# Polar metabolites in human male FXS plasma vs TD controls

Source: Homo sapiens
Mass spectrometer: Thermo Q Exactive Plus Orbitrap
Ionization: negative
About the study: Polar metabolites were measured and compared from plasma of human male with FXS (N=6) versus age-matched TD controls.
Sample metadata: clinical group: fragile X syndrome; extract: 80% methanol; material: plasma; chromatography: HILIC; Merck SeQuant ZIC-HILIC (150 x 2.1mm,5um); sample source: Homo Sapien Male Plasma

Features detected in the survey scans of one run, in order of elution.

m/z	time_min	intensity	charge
164.016	8.49	4.2e5	-
294.091	8.50	6.5e5	-
681.050	8.50	5.7e5	-
513.023	8.50	4.8e5	-
462.068	8.50	3.8e5	-
328.835	8.50	3.5e5	-
257.021	8.50	2.7e5	-
674.043	8.50	1.6e5	-
72.771	8.51	6.7e5	-
186.077	8.51	5.5e5	-
660.571	8.51	4.8e5	-
269.009	8.51	4.1e5	-
201.088	8.51	3.8e5	-
289.068	8.51	3.3e5	-
187.072	8.51	3.2e5	-
272.033	8.51	3.0e5	-
328.992	8.51	2.9e5	-
301.035	8.51	2.7e5	-
80.120	8.51	1.8e5	-
233.077	8.51	1.5e5	-
369.010	8.52	4.0e5	-
240.990	8.52	2.1e5	-
647.084	8.52	1.9e5	-
678.041	8.52	1.6e5	-
496.046	8.54	6.5e5	2
256.001	8.54	5.6e5	-
203.103	8.54	5.0e5	-
973.129	8.54	4.9e5	-
159.113	8.54	4.9e5	-
228.990	8.54	4.3e5	-
73.230	8.54	4.2e5	-
164.938	8.54	4.1e5	-
291.110	8.54	3.9e5	-
816.100	8.54	3.8e5	-
114.055	8.54	3.4e5	-
73.342	8.54	3.3e5	-
157.097	8.54	3.3e5	-
169.975	8.54	3.1e5	-
670.058	8.54	3.0e5	-
143.082	8.54	2.8e5	-
212.959	8.54	2.6e5	-
164.031	8.54	2.2e5	-
352.015	8.54	2.0e5	-
71.456	8.54	1.6e5	-
291.105	8.54	7.0e5	-
244.001	8.54	4.9e5	-
505.039	8.54	3.4e5	-
667.058	8.54	3.2e5	-
256.014	8.54	3.1e5	-
240.042	8.54	3.0e5	-
267.030	8.54	1.8e5	-
653.077	8.54	1.8e5	-
239.035	8.54	1.0e5	-
157.021	8.56	7.5e5	-
329.532	8.56	7.0e5	-
156.523	8.56	6.5e5	-
82.258	8.56	6.1e5	-
254.993	8.56	6.0e5	-
661.566	8.56	4.9e5	-
290.924	8.56	4.6e5	-
168.006	8.56	4.3e5	-
283.025	8.56	3.7e5	-
164.077	8.56	3.5e5	-
135.043	8.56	2.9e5	-
157.024	8.56	2.7e5	-
274.076	8.56	2.7e5	-
97.180	8.56	2.6e5	-
77.296	8.56	2.3e5	-
216.990	8.56	1.9e5	-
627.113	8.56	1.8e5	-
105.018	8.56	9.9e4	-
621.122	8.57	5.5e5	-
285.041	8.57	2.9e5	-
646.092	8.57	2.8e5	-
228.042	8.57	1.6e5	-
88.039	8.59	7.4e5	-
93.033	8.59	6.7e5	-
337.021	8.59	6.4e5	-
348.004	8.59	5.6e5	-
163.943	8.59	3.5e5	-
291.035	8.59	3.9e5	-
329.092	8.59	3.9e5	-
291.135	8.59	3.9e5	-
316.053	8.59	2.3e5	-
81.044	8.61	7.8e5	-
159.030	8.61	3.8e5	-
328.974	8.61	3.3e5	-
94.028	8.61	3.1e5	-
163.989	8.61	2.4e5	-
87.044	8.61	2.0e5	-
291.030	8.61	2.7e5	-
369.061	8.63	5.6e5	-
329.057	8.63	4.6e5	-
291.238	8.63	2.4e5	-
128.932	8.66	2.1e5	-
476.084	8.66	5.3e5	1
116.070	8.68	4.5e5	-
130.050	8.68	2.1e5	-
291.042	8.68	1.7e5	-
94.976	8.68	1.4e5	-
